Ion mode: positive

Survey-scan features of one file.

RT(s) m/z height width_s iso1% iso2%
305 126.965 2.3e1 3 - -
306 350.116 9.8e1 3 - -
306 160.041 2.9e1 5 - -
307 142.991 3.6e1 3 - -
307 187.922 2.3e1 9 - -
308 186.970 1.1e2 5 - -
308 116.965 3.3e1 12 - -
308 108.962 3.2e1 37 - -
308 135.970 2.9e1 10 - -
308 141.988 2.7e1 4 - -
309 106.905 2.3e1 16 - -
310 141.956 8.4e1 6 - -
310 297.080 3.2e1 11 - -
310 114.960 4.3e1 22 - -
312 140.950 8.9e1 9 - -
313 182.962 6.7e1 23 - -
313 305.987 2.4e1 3 - -
313 298.855 2.3e1 6 - -
313 147.934 8.9e1 46 - -
313 141.986 2.7e1 2 - -
314 512.155 5.7e1 3 27 -
314 382.836 2.6e1 11 - -
314 300.851 2.4e1 5 - -
315 140.992 8.8e1 12 - -
315 537.109 2.4e1 3 - -
316 142.986 3.8e1 4 - -
316 313.900 2.7e1 11 - -
316 177.050 3.8e1 4 - -
317 380.833 2.7e1 9 - -
317 111.518 2.6e1 5 - -
317 114.957 4.5e1 7 - -
317 429.046 3.6e1 4 - -
317 388.152 2.9e1 3 - -
318 108.514 3.0e1 20 - -
318 163.131 2.5e1 3 - -
318 185.113 3.0e1 5 - -
319 100.958 2.6e1 3 - -
321 142.989 4.2e1 3 - -
322 502.161 4.6e1 3 - -
322 101.063 2.2e1 4 - -
322 575.171 4.5e1 4 - -
323 159.062 2.9e1 3 - -
323 153.961 2.5e1 6 - -
323 149.024 4.5e1 27 - -
323 207.063 2.5e1 4 - -
324 100.956 3.3e1 5 - -
324 156.990 2.7e1 15 - -
325 297.077 3.3e1 7 - -
325 126.966 3.1e1 20 - -
325 112.016 4.6e1 3 - -
325 116.963 2.7e1 7 - -
325 391.282 2.3e1 6 - -
326 130.966 4.4e1 3 - -
326 174.956 2.9e1 12 - -
329 140.993 9.1e1 11 - -
329 142.989 5.0e1 20 - -
329 177.053 4.8e1 26 - -
329 124.963 2.8e1 6 - -
329 102.506 2.5e1 18 - -
330 380.838 2.5e1 8 - -
330 154.964 6.3e1 5 - -
331 146.066 2.3e1 4 - -
333 140.990 9.9e1 2 - -
333 267.893 2.4e1 3 - -
333 313.900 2.3e1 6 - -
333 297.077 3.3e1 7 - -
334 130.966 3.5e1 29 - -
334 156.988 3.1e1 5 - -
335 133.930 3.3e1 15 - -
335 153.957 2.6e1 17 - -
336 178.988 5.8e1 15 - -
336 223.060 2.3e1 12 - -
336 185.987 2.4e1 2 - -
338 186.970 1.0e2 13 - -
338 114.961 4.6e1 15 - -
338 114.957 5.0e1 5 - -
338 688.246 3.2e1 5 - -
339 207.158 7.0e1 4 - -
339 229.139 6.1e1 4 - -
339 100.958 3.5e1 19 - -
340 156.984 3.1e1 4 - -
340 124.959 2.9e1 12 - -
340 383.838 2.3e1 7 - -
340 112.958 2.4e1 12 - -
340 106.906 2.3e1 5 - -
340 112.517 2.3e1 6 - -
341 297.081 3.0e1 5 - -
341 141.957 9.5e1 46 - -
341 665.283 4.8e1 4 - -
341 116.965 3.2e1 11 - -
342 128.951 4.6e1 35 - -
345 133.931 3.4e1 18 - -
345 140.993 9.1e1 32 - -
346 149.021 3.6e1 8 - -
346 153.956 2.3e1 7 - -
348 171.147 2.6e1 6 - -
349 297.946 4.2e1 4 - -
349 128.052 6.4e1 3 - -
349 194.046 3.4e1 4 - -
350 186.969 9.6e1 7 - -
